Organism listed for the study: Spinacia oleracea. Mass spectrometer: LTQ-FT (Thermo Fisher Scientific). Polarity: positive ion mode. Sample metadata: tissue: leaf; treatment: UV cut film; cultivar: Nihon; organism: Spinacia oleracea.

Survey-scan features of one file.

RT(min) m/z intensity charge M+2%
40.74 515.322 6.3e4 1 -
40.74 532.349 5.0e4 1 6
40.77 235.181 1.4e5 - -
40.95 655.391 2.6e5 1 6
40.95 672.418 1.2e5 1 6
41.36 515.322 7.9e5 1 3
41.36 532.349 2.4e5 1 3
41.36 1029.639 2.1e5 1 21
41.36 353.269 1.2e5 1 -
41.36 1046.667 1.1e5 1 24
41.36 1123.600 5.4e4 1 24
41.40 497.312 1.0e5 1 -
41.43 423.275 4.6e4 1 20
41.76 583.415 7.9e5 1 8
41.85 454.294 4.8e4 1 -
42.05 235.181 1.4e5 1 -
42.20 520.341 2.6e5 1 3
42.49 483.273 7.7e4 1 -
42.71 235.181 1.4e5 - -
42.79 454.293 9.2e5 1 1
42.79 907.581 7.0e4 1 15
42.79 936.561 3.4e4 1 15
43.08 235.181 1.4e5 - -
43.16 480.309 3.3e4 1 -
43.19 520.340 5.1e5 1 2
43.73 714.509 3.5e4 - -
43.91 235.181 1.3e5 - -
44.03 480.309 1.3e5 1 2
44.42 714.553 2.9e5 1 11
45.72 955.622 7.9e4 - -
45.81 777.544 3.7e4 - -
45.84 1132.744 4.9e4 - -
45.87 937.591 1.7e5 1 -
45.87 1118.728 8.5e4 - -
45.90 775.537 2.9e5 - -
45.90 601.427 2.3e5 1 9
45.90 760.587 1.8e5 - -
45.90 954.619 1.3e5 - -
45.90 787.606 1.2e5 1 -
45.90 756.556 7.7e4 - -
45.98 776.541 1.4e5 - -
45.98 745.624 3.7e4 1 -
45.98 939.598 3.2e4 - -
46.01 786.603 2.6e5 - -
46.01 1101.700 1.1e5 - -
46.04 731.608 4.7e4 - -
46.10 613.484 6.3e5 1 8
46.10 761.591 8.3e4 - -
46.15 583.416 3.7e4 1 -
46.18 1102.703 7.5e4 - -
46.18 1119.731 5.7e4 - -
46.18 757.559 3.4e4 - -
46.45 1133.747 3.6e4 - -
46.77 235.181 1.2e5 1 -
46.87 591.500 3.5e4 - -
47.15 932.634 4.1e4 1 18
47.15 738.509 4.1e4 - -
47.18 779.543 4.2e4 - -
47.73 778.540 8.4e4 - -
48.20 601.427 7.4e4 1 9
48.29 809.591 3.4e4 1 -
48.32 747.506 2.3e5 1 11
48.32 235.181 1.0e5 - -
48.32 1494.010 6.0e4 1 47
48.35 764.533 2.2e5 1 14
48.35 1355.784 5.6e4 1 42
48.38 585.452 4.8e5 1 7
48.38 808.587 6.2e4 - -
48.95 496.341 5.8e4 1 -
49.06 235.181 1.2e5 - -
49.47 235.181 1.2e5 1 2
50.49 235.181 1.9e5 1 -
50.49 898.790 3.7e4 1 19
50.52 609.282 3.9e5 - -
50.52 376.038 2.8e5 1 102
50.52 1139.656 1.1e5 1 -
50.52 380.033 7.1e4 1 12
50.52 871.576 6.4e4 1 -
50.52 308.001 4.4e4 1 94
50.55 619.438 3.8e4 1 -
51.09 619.437 6.6e4 1 7
51.31 607.292 1.2e6 1 6
51.31 303.646 3.5e4 2 -
51.34 607.277 3.7e4 1 -
51.50 585.453 4.0e4 1 -
51.69 308.001 3.4e4 - -
51.91 235.181 1.4e5 - -
52.00 309.998 3.3e4 - -
52.04 308.001 3.4e4 - -
52.16 309.998 3.6e4 - -
52.41 308.001 3.3e4 - -
52.88 1123.681 4.1e5 1 22
52.88 897.631 3.6e4 1 24
53.07 607.293 3.3e4 1 5
53.35 599.411 5.2e5 1 9
53.35 617.422 1.2e5 1 9
53.38 615.406 3.2e4 - -
53.62 601.427 5.6e4 1 10
53.71 583.416 3.5e4 - -
54.11 235.181 1.2e5 - -
